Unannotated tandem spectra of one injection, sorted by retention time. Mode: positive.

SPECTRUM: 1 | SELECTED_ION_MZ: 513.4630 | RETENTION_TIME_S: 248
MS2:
59.0644 : 54,
100.1127 : 319,
101.1117 : 52,
217.0753 : 48,
324.3404 : 47,
327.2012 : 184,
328.2053 : 151,
351.2514 : 46,
352.2542 : 93,
380.3668 : 51,
381.3350 : 61,
382.3489 : 130,
407.3489 : 42,
418.3426 : 74,
450.3706 : 55,
453.2477 : 44,
460.3561 : 67,
472.3358 : 45,
478.3667 : 128,
495.3876 : 93,
496.3740 : 646,
513.4581 : 999

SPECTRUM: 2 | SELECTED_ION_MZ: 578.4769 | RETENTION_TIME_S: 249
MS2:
100.1132 : 92,
165.0915 : 23,
265.1827 : 22,
279.1950 : 26,
279.2316 : 43,
280.2366 : 50,
281.2395 : 26,
293.2144 : 40,
307.2276 : 26,
307.2653 : 21,
321.2444 : 28,
335.2564 : 20,
391.3207 : 56,
405.3687 : 21,
419.3517 : 174,
431.3788 : 20,
449.3595 : 32,
461.3627 : 143,
479.3744 : 811,
525.4662 : 96,
543.4748 : 238,
561.4866 : 999

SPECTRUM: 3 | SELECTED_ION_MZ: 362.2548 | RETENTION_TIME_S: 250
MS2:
84.0777 : 81,
100.1139 : 999,
136.0506 : 410,
163.0758 : 225,
234.1616 : 135,
279.1497 : 294,
279.1887 : 441,
320.1644 : 629,
327.2675 : 477,
345.1624 : 490,
345.1873 : 817

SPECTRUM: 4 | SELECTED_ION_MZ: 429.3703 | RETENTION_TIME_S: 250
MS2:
59.0665 : 276,
88.1209 : 54,
100.1136 : 115,
101.1117 : 58,
109.1012 : 15,
163.1130 : 74,
165.0936 : 302,
342.1809 : 106,
412.1743 : 88,
429.3679 : 999

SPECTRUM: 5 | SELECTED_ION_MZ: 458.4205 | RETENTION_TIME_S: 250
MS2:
59.0666 : 129,
88.0777 : 646,
88.1135 : 999,
100.1120 : 336,
373.3302 : 217,
409.3239 : 113,
440.2717 : 176,
458.4213 : 120

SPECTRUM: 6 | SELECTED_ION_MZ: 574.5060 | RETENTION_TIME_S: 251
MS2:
59.0647 : 43,
100.1135 : 64,
149.1341 : 25,
191.1809 : 23,
199.1667 : 33,
241.2190 : 27,
255.2371 : 28,
283.2661 : 37,
307.3017 : 29,
325.3108 : 30,
359.2968 : 45,
363.3607 : 34,
369.3543 : 65,
401.4131 : 108,
419.4287 : 270,
437.4352 : 601,
465.4302 : 303,
521.4235 : 23,
521.4464 : 142,
539.4138 : 30,
539.4513 : 384,
557.4661 : 999

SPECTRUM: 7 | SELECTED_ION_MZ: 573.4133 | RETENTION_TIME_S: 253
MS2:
59.0633 : 161,
100.1148 : 34,
182.1924 : 13,
183.1440 : 9,
183.1570 : 31,
183.1872 : 22,
267.9986 : 11,
301.2146 : 50,
319.1979 : 24,
406.9060 : 27,
407.3190 : 13,
422.3079 : 20,
453.1869 : 35,
474.2988 : 22,
513.2260 : 53,
513.3264 : 45,
515.2232 : 30,
520.4802 : 23,
537.4691 : 8,
555.4615 : 16,
556.5132 : 16,
573.4125 : 999

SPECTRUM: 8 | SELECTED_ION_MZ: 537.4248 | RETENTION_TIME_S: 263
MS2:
59.0644 : 150,
74.0971 : 19,
88.1159 : 14,
101.1134 : 15,
147.0647 : 18,
281.0352 : 25,
281.0506 : 13,
282.0533 : 166,
416.0222 : 31,
464.2603 : 32,
477.1762 : 66,
537.4216 : 999

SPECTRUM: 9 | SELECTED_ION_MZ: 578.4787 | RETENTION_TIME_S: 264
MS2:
100.1132 : 66,
123.1168 : 16,
187.1450 : 21,
263.2375 : 18,
279.2298 : 49,
280.2352 : 23,
307.2642 : 17,
325.2663 : 16,
415.3560 : 32,
419.3524 : 52,
419.3833 : 17,
427.3660 : 19,
449.3690 : 32,
461.3661 : 36,
479.3734 : 206,
509.2190 : 23,
516.2618 : 25,
518.3118 : 47,
525.4708 : 58,
527.2363 : 25,
543.4760 : 268,
561.4877 : 999

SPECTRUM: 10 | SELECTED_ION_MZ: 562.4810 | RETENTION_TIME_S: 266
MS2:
83.0913 : 93,
88.1140 : 149,
100.1124 : 634,
427.3560 : 272,
427.3884 : 45,
445.3622 : 835,
458.2951 : 999,
463.3702 : 94,
463.3788 : 142,
502.3233 : 147,
502.3623 : 229,
545.4767 : 102

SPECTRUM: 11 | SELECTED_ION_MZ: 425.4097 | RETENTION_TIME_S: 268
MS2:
70.0692 : 32,
88.0772 : 999,
88.1132 : 810,
100.1136 : 32,
239.1519 : 31,
240.1644 : 15,
325.2839 : 40,
326.2835 : 27,
338.3384 : 14,
408.3273 : 15,
425.4113 : 688

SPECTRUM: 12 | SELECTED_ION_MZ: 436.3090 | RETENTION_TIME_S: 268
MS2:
149.0237 : 448,
153.0527 : 116,
154.0558 : 49,
167.0337 : 51,
235.1698 : 52,
239.1235 : 53,
267.1644 : 55,
279.1587 : 66,
282.1755 : 84,
292.1963 : 52,
296.1961 : 71,
310.2132 : 83,
320.2306 : 43,
324.2248 : 71,
352.2516 : 58,
374.2707 : 107,
376.2890 : 771,
391.2858 : 365,
401.3260 : 45,
418.3366 : 106,
419.3123 : 88,
436.3119 : 999

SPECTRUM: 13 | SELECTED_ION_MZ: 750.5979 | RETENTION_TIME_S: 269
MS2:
184.0698 : 21,
301.1407 : 10,
360.3321 : 53,
413.2682 : 999,
750.6020 : 140

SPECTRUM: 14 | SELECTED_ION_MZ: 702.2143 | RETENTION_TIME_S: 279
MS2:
73.0484 : 14,
147.0644 : 17,
149.0435 : 13,
207.0326 : 45,
223.0631 : 151,
266.9987 : 119,
281.0507 : 197,
297.0831 : 104,
315.0942 : 35,
341.0180 : 314,
355.0697 : 635,
371.1015 : 609,
415.0362 : 16,
429.0885 : 472,
445.1201 : 441,
463.1289 : 23,
503.1027 : 19,
519.1382 : 38,
651.1481 : 22,
667.1762 : 137,
685.1891 : 30,
702.2120 : 999

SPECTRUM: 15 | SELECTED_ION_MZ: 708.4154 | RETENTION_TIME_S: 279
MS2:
88.0764 : 21,
88.1133 : 129,
375.0926 : 6,
449.1221 : 5,
621.3094 : 34,
708.4082 : 999

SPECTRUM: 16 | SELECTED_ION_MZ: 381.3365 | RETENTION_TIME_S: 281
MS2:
81.0786 : 42,
84.0810 : 86,
95.0881 : 69,
100.1094 : 47,
125.1092 : 26,
127.0911 : 239,
172.9398 : 75,
194.0971 : 98,
222.1200 : 105,
223.1235 : 141,
260.9556 : 38,
260.9636 : 190,
282.1396 : 40,
282.1657 : 40,
298.1495 : 122,
339.1760 : 43,
339.2098 : 434,
364.2141 : 45,
364.3151 : 90,
381.3331 : 999

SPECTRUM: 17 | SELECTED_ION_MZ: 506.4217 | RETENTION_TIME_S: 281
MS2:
74.1027 : 12,
88.0772 : 131,
88.1126 : 375,
100.1098 : 25,
151.0762 : 36,
176.0844 : 12,
178.0960 : 12,
203.1018 : 13,
265.0574 : 108,
320.2238 : 24,
321.1208 : 157,
321.1380 : 37,
377.1846 : 423,
377.2056 : 53,
407.3568 : 216,
418.3768 : 46,
418.3908 : 56,
428.3580 : 90,
433.2474 : 379,
446.3559 : 62,
489.3147 : 999

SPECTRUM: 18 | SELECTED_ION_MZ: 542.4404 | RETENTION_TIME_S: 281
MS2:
100.1128 : 331,
150.9381 : 60,
178.9616 : 87,
196.9674 : 103,
206.9963 : 47,
209.0115 : 47,
225.0083 : 688,
235.0260 : 112,
237.0451 : 75,
253.0355 : 207,
477.2819 : 284,
495.2973 : 145,
507.3312 : 999,
525.3285 : 279,
525.3500 : 279

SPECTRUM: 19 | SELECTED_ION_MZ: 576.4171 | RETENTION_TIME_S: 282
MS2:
88.0739 : 35,
88.1128 : 263,
100.1115 : 37,
186.1631 : 17,
279.2335 : 103,
319.2546 : 66,
375.3190 : 95,
523.4377 : 28,
523.4555 : 84,
541.4542 : 485,
559.3952 : 87,
559.4745 : 999

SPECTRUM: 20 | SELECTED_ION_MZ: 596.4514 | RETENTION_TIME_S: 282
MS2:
100.1169 : 138,
151.0767 : 160,
397.3806 : 31,
398.3787 : 122,
398.4111 : 31,
399.3784 : 138,
417.3748 : 541,
445.3736 : 162,
543.4554 : 71,
543.4803 : 242,
561.4769 : 181,
561.4993 : 91,
579.4031 : 111,
579.4269 : 37,
579.4863 : 74,
579.5084 : 37,
596.4449 : 999

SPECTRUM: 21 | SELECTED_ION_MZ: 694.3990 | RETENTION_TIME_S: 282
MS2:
74.1003 : 62,
100.1088 : 14,
100.1200 : 14,
184.0744 : 161,
185.0763 : 28,
253.2477 : 22,
407.2392 : 18,
579.5311 : 999,
634.1929 : 34,
694.3980 : 902

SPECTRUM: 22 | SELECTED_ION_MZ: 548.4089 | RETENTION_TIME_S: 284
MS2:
88.1138 : 7,
100.1156 : 9,
173.0160 : 7,
376.3910 : 185,
394.3856 : 17,
394.4087 : 110,
431.3548 : 14,
474.3692 : 26,
487.9421 : 11,
495.4187 : 11,
513.4172 : 17,
530.3551 : 16,
530.3887 : 63,
530.4111 : 47,
548.4112 : 999

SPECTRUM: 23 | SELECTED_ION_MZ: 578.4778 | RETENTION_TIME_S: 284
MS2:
97.1038 : 23,
100.1127 : 191,
145.0992 : 48,
183.0663 : 47,
263.2326 : 32,
279.2328 : 46,
281.2482 : 30,
393.2978 : 24,
406.4048 : 24,
413.3432 : 32,
419.3415 : 53,
431.3841 : 66,
441.3770 : 37,
449.3615 : 41,
461.3633 : 94,
479.3752 : 26,
525.4528 : 44,
525.4715 : 165,
543.4788 : 432,
560.4863 : 66,
561.3570 : 28,
561.4935 : 999

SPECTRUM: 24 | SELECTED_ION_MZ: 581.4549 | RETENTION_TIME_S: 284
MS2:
59.0611 : 138,
100.1132 : 27,
101.1223 : 9,
263.2338 : 14,
464.3696 : 229,
464.3981 : 114,
521.2206 : 20,
528.4896 : 102,
545.4598 : 103,
545.4847 : 41,
546.5073 : 293,
563.5210 : 42,
564.4900 : 189,
581.4503 : 999

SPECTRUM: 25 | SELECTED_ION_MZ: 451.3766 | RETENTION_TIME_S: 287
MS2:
59.0638 : 152,
71.0857 : 43,
83.0888 : 28,
84.0822 : 42,
100.1138 : 77,
101.1100 : 51,
191.1004 : 64,
195.0797 : 32,
293.2074 : 26,
308.1474 : 54,
347.0967 : 57,
351.3471 : 43,
352.2053 : 125,
352.2206 : 43,
352.3596 : 999,
368.1960 : 69,
391.2990 : 46,
391.3535 : 30,
406.2639 : 62,
416.3623 : 47,
419.3940 : 79,
433.4075 : 80

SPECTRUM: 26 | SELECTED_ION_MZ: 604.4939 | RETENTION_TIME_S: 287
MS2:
100.1127 : 222,
165.0918 : 47,
214.1552 : 114,
239.1513 : 13,
259.1611 : 94,
279.2269 : 112,
445.3687 : 141,
487.3678 : 31,
495.4642 : 37,
527.2246 : 58,
527.3478 : 58,
528.3838 : 39,
544.3610 : 39,
551.4939 : 39,
560.4526 : 79,
569.3943 : 20,
586.5117 : 223,
604.5009 : 999

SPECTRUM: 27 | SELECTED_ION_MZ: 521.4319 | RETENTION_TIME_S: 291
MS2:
59.0625 : 182,
88.1110 : 60,
100.1094 : 8,
100.1164 : 16,
102.1280 : 84,
151.0743 : 39,
184.0794 : 32,
504.3012 : 53,
521.4316 : 999

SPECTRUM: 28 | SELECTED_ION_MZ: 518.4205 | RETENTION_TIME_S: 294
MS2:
55.0564 : 26,
74.0990 : 7,
83.0878 : 50,
88.1119 : 12,
100.1128 : 532,
275.1695 : 9,
419.3042 : 58,
430.3395 : 18,
431.3434 : 32,
431.3584 : 18,
500.3803 : 13,
518.4208 : 999

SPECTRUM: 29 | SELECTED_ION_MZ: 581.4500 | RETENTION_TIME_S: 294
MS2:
59.0610 : 38,
207.1680 : 12,
528.4782 : 266,
546.5035 : 260,
563.4906 : 39,
564.5112 : 20,
581.4509 : 999

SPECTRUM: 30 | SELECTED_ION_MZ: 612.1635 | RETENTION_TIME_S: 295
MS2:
165.0881 : 102,
207.0268 : 170,
221.0874 : 94,
223.0631 : 177,
223.0721 : 47,
248.9960 : 25,
267.0015 : 232,
281.0498 : 999,
297.0893 : 257,
299.0701 : 191,
355.0577 : 306,
355.0713 : 585,
371.0956 : 411,
432.4018 : 66,
487.0451 : 140,
505.0813 : 36,
595.1353 : 385,
595.4482 : 289

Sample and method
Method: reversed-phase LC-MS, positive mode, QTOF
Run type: pooled QC
Data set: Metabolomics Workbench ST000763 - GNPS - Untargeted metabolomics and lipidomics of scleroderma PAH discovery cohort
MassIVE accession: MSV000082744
